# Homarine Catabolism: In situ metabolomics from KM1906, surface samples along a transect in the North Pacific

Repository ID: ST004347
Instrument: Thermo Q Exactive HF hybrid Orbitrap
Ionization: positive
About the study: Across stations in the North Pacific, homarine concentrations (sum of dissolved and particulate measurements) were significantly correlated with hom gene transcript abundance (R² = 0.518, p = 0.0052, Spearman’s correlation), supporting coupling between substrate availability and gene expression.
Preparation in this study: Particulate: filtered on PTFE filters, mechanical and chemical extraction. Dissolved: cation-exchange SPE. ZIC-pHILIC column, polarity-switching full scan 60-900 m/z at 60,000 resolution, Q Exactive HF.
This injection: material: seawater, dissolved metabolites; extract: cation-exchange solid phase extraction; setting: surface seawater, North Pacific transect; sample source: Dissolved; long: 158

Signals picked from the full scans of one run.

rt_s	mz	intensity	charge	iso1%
1229	311.945	1.7e4	-	-
1231	264.889	1.6e4	-	-
1232	152.128	2.8e4	-	-
1232	398.913	2.0e4	-	-
1232	312.041	1.5e4	-	-
1233	496.872	1.8e4	-	-
1234	122.007	5.2e4	-	-
1234	279.915	1.6e4	-	-
1234	157.086	1.5e4	-	-
1235	97.051	1.5e4	-	-
1236	141.091	2.8e4	-	-
1236	370.982	1.9e4	-	-
1237	198.944	2.4e4	-	-
1237	105.070	1.9e4	-	-
1237	420.332	1.8e4	-	-
1237	340.268	1.6e4	-	-
1237	412.889	1.6e4	-	-
1237	72.045	1.6e4	-	-
1237	86.097	1.5e4	-	-
1238	127.087	1.6e4	-	-
1238	159.149	1.5e4	-	-
1238	156.991	2.3e4	-	-
1238	185.154	1.9e4	-	-
1238	333.056	1.6e4	-	-
1239	246.099	2.9e4	-	-
1239	261.143	2.0e4	-	-
1240	452.881	5.7e4	-	-
1240	183.102	2.1e4	-	-
1240	92.071	1.5e4	-	-
1241	89.035	3.6e4	-	-
1241	316.188	2.2e4	-	-
1241	123.081	1.7e4	-	-
1241	421.873	1.6e4	-	-
1242	95.086	4.4e4	-	-
1242	123.067	3.7e4	-	-
1242	275.928	3.3e4	-	-
1242	129.077	3.1e4	-	-
1242	299.943	1.7e4	-	-
1242	166.050	1.5e4	-	-
1243	274.894	3.0e4	-	-
1243	139.075	2.4e4	-	-
1243	480.856	1.8e4	-	-
1243	300.977	1.8e4	-	-
1243	117.103	1.8e4	-	-
1243	256.984	1.6e4	-	-
1243	229.199	1.5e4	-	-
1244	153.091	3.3e4	-	-
1244	142.939	3.1e4	-	-
1244	213.160	1.8e4	-	-
1244	197.154	1.5e4	-	-
1244	128.082	1.5e4	-	-
1245	91.055	5.5e4	-	-
1246	157.029	4.0e4	-	-
1246	175.054	2.6e4	-	-
1246	526.884	1.5e4	-	-
1247	149.060	4.6e4	-	-
1247	440.906	1.9e4	-	-
1248	502.881	2.3e4	-	-
1248	138.091	1.5e4	-	-
1249	362.929	1.9e4	-	-
1250	202.144	2.2e4	-	-
1250	226.904	1.9e4	-	-
1251	236.113	5.0e4	-	-
1251	124.041	2.9e4	-	-
1252	155.107	3.4e4	-	-
1252	506.852	1.8e4	-	-
1252	213.077	1.7e4	-	-
1253	249.185	1.6e4	-	-
1253	135.067	1.5e4	-	-
1254	104.107	1.6e4	-	-
1254	289.249	1.6e4	-	-
1254	178.123	1.5e4	-	-
1254	358.877	1.5e4	-	-
1255	422.869	5.0e4	-	-
1256	120.024	1.8e4	-	-
1256	232.114	1.7e4	-	-
1256	480.856	1.5e4	-	-
1258	180.940	2.5e4	-	-
1258	95.019	2.4e4	-	-
1259	236.898	1.9e4	-	-
1260	217.950	2.9e4	-	-
1261	236.909	1.5e4	-	-
1262	125.071	7.5e4	-	-
1262	123.117	4.1e4	-	-
1262	304.248	3.9e4	-	-
1262	148.112	1.8e4	-	-
1262	86.097	1.6e4	-	-
1262	121.101	1.6e4	-	-
1263	316.954	1.9e4	-	-
1263	97.051	1.5e4	-	-
1264	292.908	1.5e4	-	-
1264	70.041	1.5e4	-	-
1265	210.196	1.7e4	-	-
1265	84.058	1.5e4	-	-
1266	378.863	3.0e4	-	-
1266	103.087	2.9e4	-	-
1266	124.042	2.1e4	-	-
1266	264.889	1.6e4	-	-
1266	251.985	1.5e4	-	-
1267	109.065	2.2e4	-	-
1267	380.858	2.1e4	-	-
1267	462.147	1.9e4	-	-
1267	266.915	1.5e4	-	-
1268	276.921	1.6e4	-	-
1268	146.926	1.5e4	-	-
1268	279.915	1.5e4	-	-
1269	173.081	1.6e4	-	-
1269	163.033	1.6e4	-	-
1269	356.280	1.5e4	-	-
1269	180.102	1.5e4	-	-
1270	107.086	5.0e4	-	-
1270	436.819	1.6e4	-	-
1272	230.085	3.0e4	-	-
1272	259.916	2.2e4	-	-
1272	167.154	1.9e4	-	-
1272	185.941	1.6e4	-	-
1272	336.326	1.6e4	-	-
1272	229.199	1.6e4	-	-
1272	227.437	1.5e4	-	-
1272	164.971	1.5e4	-	-
1273	181.939	4.0e4	-	-
1273	336.860	3.0e4	-	-
1273	101.035	2.1e4	-	-
1273	492.324	2.1e4	-	-
1273	265.177	1.9e4	-	-
1273	151.097	1.9e4	-	-
1273	182.165	1.6e4	-	-
1273	213.077	1.6e4	-	-
1274	127.076	2.4e4	-	-
1274	110.060	2.1e4	-	-
1275	320.884	1.6e4	-	-
1277	124.041	2.6e4	-	-
1277	414.837	2.2e4	-	-
1277	230.175	1.9e4	-	-
1278	197.017	2.5e4	-	-
1278	335.978	1.9e4	-	-
1278	222.966	1.7e4	-	-
1278	373.946	1.7e4	-	-
1278	144.081	1.7e4	-	-
1279	198.944	1.5e4	-	-
1280	261.143	1.5e4	-	-
1280	198.950	1.5e4	-	-
1280	301.885	1.5e4	-	-
1281	198.001	2.5e4	-	-
1281	358.842	1.7e4	-	-
1281	262.900	1.5e4	-	-
1283	280.911	1.8e4	-	-
1284	119.040	3.3e4	-	-
1285	218.895	2.7e4	-	-
1285	210.930	1.8e4	-	-
1285	97.051	1.5e4	-	-
1285	250.051	3.2e4	-	-
1285	536.863	2.6e4	-	-
1286	157.122	2.0e4	-	-
1287	157.086	1.6e4	-	-
1288	230.140	1.7e4	-	-
1288	209.154	1.6e4	-	-
1289	93.070	2.1e4	-	-
1289	183.975	2.0e4	-	-
1289	412.889	1.7e4	-	-
1289	204.913	1.7e4	-	-
1290	227.434	1.8e4	-	-
1291	314.886	2.3e4	-	-
1291	67.042	1.8e4	-	-
1291	280.984	1.5e4	-	-
1292	169.122	4.6e4	-	-
1292	297.960	2.5e4	-	-
1292	120.024	2.3e4	-	-
1292	346.982	2.0e4	-	-
1292	130.065	1.7e4	-	-
1293	78.956	4.9e4	-	-
1294	96.053	3.0e4	-	-
1294	151.097	1.7e4	-	-
1295	77.039	4.5e4	-	-
1295	100.025	1.5e4	-	-
1296	240.918	7.8e4	-	-
1296	116.002	4.3e4	-	-
1296	156.991	1.6e4	-	-
1296	124.041	1.6e4	-	-
1296	123.081	1.5e4	-	-
1297	418.894	3.3e4	-	-
1297	198.149	2.4e4	-	-
1297	71.050	1.8e4	-	-
1297	168.123	1.5e4	-	-
1298	244.191	6.1e4	-	-
1298	219.047	4.8e4	-	-
1298	380.874	1.9e4	-	-
1298	198.185	1.9e4	-	-
1298	340.268	1.7e4	-	-
1298	121.101	1.6e4	-	-
1298	119.086	1.5e4	-	-
1299	177.055	6.5e4	-	-
1299	98.061	2.6e4	-	-
1299	266.915	1.9e4	-	-
1299	143.011	1.9e4	-	-
1299	179.010	1.7e4	-	-
1300	186.912	6.5e4	-	-
1300	109.102	3.8e4	-	-
1300	211.062	2.1e4	-	-
1300	404.859	1.9e4	-	-
1300	117.103	1.8e4	-	-
1301	229.072	6.6e4	-	-
1301	105.070	1.5e4	-	-
1301	84.045	1.5e4	-	-
1301	166.050	1.5e4	-	-
1302	142.061	4.9e4	-	-
1302	215.164	2.1e4	-	-
1302	496.872	1.7e4	-	-
1303	183.138	1.5e4	-	-
1304	181.122	4.0e4	-	-
1304	106.972	2.5e4	-	-
1304	142.996	2.1e4	-	-
1304	204.923	1.9e4	-	-
1304	238.898	1.9e4	-	-
1304	309.041	1.8e4	-	-
1304	370.982	1.6e4	-	-
1305	242.907	5.3e4	-	-
1305	302.881	2.2e4	-	-
1305	239.932	2.2e4	-	-
1305	101.079	1.8e4	-	-
1306	308.886	4.8e4	-	-
1306	202.933	4.1e4	-	-
1306	146.926	2.0e4	-	-
1306	273.960	1.6e4	-	-
1306	197.154	1.5e4	-	-
1306	261.143	1.5e4	-	-
1307	226.937	3.4e4	-	-
1307	344.892	2.6e4	-	-
1307	252.046	2.6e4	-	-
1307	124.097	2.1e4	-	-
1307	107.967	2.0e4	-	-
1307	506.852	2.0e4	-	-
1307	186.185	1.6e4	-	-
1308	208.939	2.0e4	-	-
1308	178.903	2.0e4	-	-
1308	182.165	1.5e4	-	-
1309	242.914	2.1e4	-	-
1310	129.957	4.0e4	-	-
1310	311.945	1.8e4	-	-
1310	150.091	1.5e4	-	-
1311	230.065	3.1e4	-	-
1311	139.112	2.5e4	-	-
1311	338.870	1.5e4	-	-
1311	158.118	1.5e4	-	-
1312	130.958	2.6e4	-	-
1312	109.076	1.7e4	-	-
1313	91.042	4.5e4	-	-
1313	526.884	3.2e4	-	-
1313	172.153	2.8e4	-	-
1313	260.880	1.7e4	-	-
1313	214.903	1.6e4	-	-
1313	421.873	1.6e4	-	-
1313	323.910	1.6e4	-	-
1314	143.040	8.0e4	-	-
1314	374.904	4.6e4	-	-
1314	97.065	2.8e4	-	-
1314	252.928	2.5e4	-	-
1314	124.041	1.9e4	-	-
1314	236.898	1.7e4	-	-
1314	135.067	1.6e4	-	-
1315	120.972	6.1e4	-	-
1315	318.901	4.7e4	-	-
1315	103.087	3.9e4	-	-
1315	402.884	3.6e4	-	-
1315	159.065	1.9e4	-	-
1315	442.901	1.8e4	-	-
1315	198.906	1.7e4	-	-
1315	334.865	1.5e4	-	-
1315	136.950	8.0e4	-	-
1315	296.918	6.9e4	-	-
1315	164.921	4.9e4	-	-
1315	212.936	4.5e4	-	-
1315	380.901	4.4e4	-	-
1315	274.937	4.1e4	-	-
1315	464.883	2.5e4	-	-
1315	102.067	2.4e4	-	-
1315	322.867	2.0e4	-	-
1315	246.923	1.8e4	-	-
1315	358.878	1.7e4	-	-
1316	300.885	7.4e4	-	-
1316	340.883	4.4e4	-	-
1316	250.892	4.1e4	-	-
1316	264.890	2.1e4	-	-
1316	185.154	2.0e4	-	-
1316	352.876	1.8e4	-	-
1316	111.039	1.7e4	-	-
